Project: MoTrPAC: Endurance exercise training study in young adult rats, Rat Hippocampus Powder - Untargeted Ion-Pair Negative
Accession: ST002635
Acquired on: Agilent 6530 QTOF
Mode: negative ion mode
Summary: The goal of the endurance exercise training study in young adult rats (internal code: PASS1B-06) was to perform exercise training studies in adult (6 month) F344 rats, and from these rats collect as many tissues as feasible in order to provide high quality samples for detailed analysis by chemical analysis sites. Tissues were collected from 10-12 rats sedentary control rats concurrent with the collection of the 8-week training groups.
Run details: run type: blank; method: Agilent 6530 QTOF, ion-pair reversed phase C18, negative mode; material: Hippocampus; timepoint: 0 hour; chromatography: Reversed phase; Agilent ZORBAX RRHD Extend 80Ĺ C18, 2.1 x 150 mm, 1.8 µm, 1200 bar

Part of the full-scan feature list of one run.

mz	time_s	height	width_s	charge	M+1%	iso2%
652.846	125	8.6e2	6	-	-	-
117.929	126	2.0e3	4	-	-	-
878.965	126	1.8e3	20	1	43	57
816.927	126	1.6e3	33	-	-	-
790.882	126	1.4e3	28	-	-	-
709.021	126	1.4e3	17	-	-	-
580.931	126	1.4e3	20	-	-	-
774.915	126	1.3e3	34	-	-	-
822.944	126	1.2e3	12	-	-	-
718.883	126	1.2e3	17	-	-	-
856.918	126	1.1e3	36	-	-	-
834.905	126	1.1e3	6	-	-	-
820.961	126	1.1e3	18	-	-	-
836.940	126	1.1e3	12	-	-	-
736.936	126	1.1e3	10	-	-	-
551.033	126	9.8e2	14	-	-	-
657.956	126	9.6e2	20	-	-	-
552.885	127	1.7e3	39	-	-	-
492.955	127	1.7e3	8	-	-	-
217.854	127	1.4e3	22	-	-	-
676.934	127	1.2e3	8	-	-	-
604.972	127	1.1e3	29	-	-	-
733.934	127	1.1e3	8	-	-	-
898.929	127	1.1e3	28	-	-	-
735.927	127	1.1e3	18	-	-	-
872.944	127	1.1e3	35	-	-	-
867.006	127	9.4e2	18	-	-	-
653.938	127	8.0e2	12	-	-	-
577.938	127	7.9e2	18	-	-	-
635.888	127	7.3e2	6	-	-	-
551.891	127	7.3e2	8	-	-	-
785.006	128	1.5e3	36	-	-	-
776.913	128	1.2e3	24	-	-	-
860.928	128	1.1e3	6	-	-	-
660.948	128	1.0e3	8	-	-	-
540.996	128	1.0e3	10	-	-	-
884.986	128	9.6e2	9	-	-	-
617.923	128	7.8e2	24	-	-	-
564.988	129	1.3e3	24	-	-	-
634.952	129	1.3e3	49	-	-	-
553.969	129	8.9e2	15	-	-	-
596.950	130	1.3e3	46	-	-	-
687.054	130	1.1e3	8	-	-	-
457.998	130	8.9e2	16	-	-	-
633.956	130	8.7e2	36	-	-	-
640.078	131	1.5e3	20	-	-	-
143.991	131	1.4e3	9	-	-	-
704.114	131	1.2e3	8	-	-	-
710.043	131	1.2e3	7	-	-	-
615.086	131	9.4e2	10	-	-	-
787.963	131	8.7e2	10	-	-	-
457.097	131	8.5e2	6	-	-	-
115.921	131	7.9e2	10	-	-	-
506.025	131	6.9e2	5	-	-	-
698.092	132	1.8e3	8	-	-	-
798.066	132	1.5e3	19	-	-	-
874.056	132	1.4e3	20	-	-	-
429.091	132	1.4e3	8	-	-	-
394.961	132	1.3e3	67	-	-	-
812.018	132	1.2e3	21	-	-	-
478.074	132	1.2e3	6	-	-	-
635.066	132	1.1e3	8	-	-	-
347.086	132	1.0e3	8	-	-	-
734.040	132	9.6e2	8	-	-	-
767.997	132	9.5e2	5	-	-	-
691.005	132	8.6e2	7	-	-	-
450.914	132	8.1e2	17	-	-	-
892.027	132	7.5e2	13	-	-	-
688.999	132	6.7e2	10	-	-	-
622.110	133	1.9e3	20	-	-	-
617.199	133	1.3e3	6	-	-	-
469.041	133	1.2e3	11	-	-	-
752.031	133	1.1e3	14	-	-	-
371.191	133	1.0e3	6	-	-	-
506.183	133	9.5e2	5	-	-	-
699.200	133	9.3e2	5	-	-	-
693.183	133	9.0e2	4	-	-	-
551.954	133	8.4e2	8	-	-	-
867.010	133	6.9e2	7	-	-	-
560.073	134	1.5e3	15	-	-	-
553.166	134	1.1e3	6	-	-	-
815.936	134	1.0e3	12	-	-	-
810.021	134	1.0e3	8	-	-	-
672.032	134	9.6e2	6	-	-	-
704.976	134	9.6e2	21	-	-	-
711.972	134	9.5e2	10	-	-	-
705.963	134	8.3e2	7	-	-	-
590.024	134	7.4e2	6	-	-	-
774.081	134	7.2e2	6	-	-	-
494.071	135	1.4e3	22	-	-	-
780.098	135	1.1e3	20	-	-	-
769.997	135	1.0e3	12	-	-	-
605.996	135	8.7e2	12	-	-	-
728.019	136	9.7e2	11	-	-	-
628.865	136	9.6e2	8	-	-	-
838.943	136	8.0e2	9	-	-	-
794.047	137	1.1e3	13	-	-	-
557.973	138	1.9e3	51	-	-	-
400.980	138	1.3e3	4	-	-	-
798.963	138	1.1e3	9	-	-	-
612.914	138	1.0e3	9	-	-	-
636.877	138	9.4e2	7	-	-	-
629.881	138	8.7e2	5	-	-	-
712.887	139	1.1e3	10	-	-	-
626.876	139	9.7e2	4	-	-	-
472.967	139	9.6e2	7	-	-	-
787.886	139	8.9e2	9	-	-	-
854.915	139	8.3e2	6	-	-	-
410.939	140	1.2e3	12	-	-	-
736.921	140	1.1e3	10	-	-	-
660.938	140	9.8e2	6	-	-	-
654.918	140	8.5e2	13	-	-	-
710.873	140	8.2e2	6	-	-	-
658.078	141	1.4e3	20	-	-	-
654.030	141	1.3e3	11	-	-	-
554.970	141	1.3e3	36	-	-	-
531.982	141	1.0e3	16	-	-	-
807.916	141	9.3e2	11	-	-	-
649.926	141	9.1e2	24	-	-	-
718.936	141	8.0e2	12	-	-	-
594.046	142	1.9e3	13	-	-	-
582.095	142	1.5e3	9	-	-	-
692.012	142	1.3e3	13	-	-	-
532.980	142	1.1e3	29	-	-	-
570.038	142	1.1e3	17	-	-	-
717.175	142	1.1e3	5	-	-	-
735.168	142	9.7e2	7	-	-	-
669.014	142	9.0e2	10	-	-	-
800.061	142	7.6e2	14	-	-	-
449.980	142	6.8e2	11	-	-	-
371.190	143	2.1e3	8	-	-	-
471.165	143	2.1e3	4	-	-	-
394.073	143	2.0e3	9	-	-	-
629.154	143	1.8e3	8	-	-	-
652.050	143	1.7e3	21	-	-	-
512.042	143	1.5e3	9	-	-	-
688.000	143	1.4e3	20	-	-	-
132.924	143	1.4e3	17	-	-	-
529.178	143	1.3e3	7	-	-	-
694.014	143	1.2e3	8	-	-	-
676.049	143	1.2e3	12	-	-	-
551.057	143	1.2e3	19	-	-	-
464.120	143	1.2e3	10	-	-	-
532.916	143	1.1e3	6	-	-	-
758.052	143	1.1e3	18	-	-	-
665.122	143	1.1e3	6	-	-	-
506.026	143	1.0e3	9	-	-	-
434.014	143	9.9e2	9	-	-	-
770.004	143	8.8e2	7	-	-	-
577.186	143	8.5e2	5	-	-	-
557.073	143	8.2e2	5	-	-	-
596.040	143	7.4e2	8	-	-	-
727.009	143	7.3e2	10	-	-	-
653.931	143	7.0e2	12	-	-	-
99.926	144	1.9e3	35	-	-	-
218.110	144	1.9e3	9	-	-	-
576.075	144	1.9e3	14	-	-	-
670.030	144	1.8e3	12	-	-	-
143.991	144	1.6e3	11	-	-	-
588.027	144	1.6e3	21	-	-	-
500.091	144	1.5e3	11	-	-	-
635.171	144	1.5e3	8	-	-	-
611.183	144	1.5e3	8	-	-	-
612.287	144	1.5e3	5	-	-	-
747.123	144	1.4e3	10	-	-	-
693.185	144	1.4e3	7	-	-	-
382.116	144	1.3e3	17	-	-	-
793.160	144	1.2e3	6	-	-	-
549.056	144	1.1e3	7	-	-	-
690.002	144	1.1e3	11	-	-	-
740.080	144	1.0e3	11	-	-	-
736.040	144	9.8e2	11	-	-	-
712.035	144	9.3e2	6	-	-	-
829.127	144	9.3e2	5	-	-	-
572.025	144	8.2e2	6	-	-	-
602.991	144	7.8e2	8	-	-	-
711.156	145	2.0e3	7	-	-	-
792.050	145	1.7e3	24	-	-	-
459.211	145	1.7e3	6	-	-	-
633.061	145	1.6e3	17	-	-	-
389.162	145	1.3e3	5	-	-	-
676.044	145	1.3e3	9	-	-	-
752.037	145	1.3e3	12	-	-	-
547.151	145	1.3e3	4	-	-	-
533.088	145	1.2e3	11	-	-	-
789.970	145	1.0e3	8	-	-	-
672.028	145	8.9e2	6	-	-	-
605.992	145	8.9e2	6	-	-	-
593.111	145	8.7e2	6	-	-	-
818.036	145	7.2e2	14	-	-	-
710.047	146	1.5e3	14	-	-	-
537.998	146	1.2e3	12	-	-	-
713.964	146	1.1e3	21	-	-	-
810.027	146	1.1e3	13	-	-	-
615.090	146	1.1e3	5	-	-	-
646.016	146	1.1e3	6	-	-	-
373.993	146	1.1e3	5	-	-	-
612.010	146	1.0e3	11	-	-	-
822.954	146	8.2e2	27	-	-	-
852.008	146	7.6e2	6	-	-	-
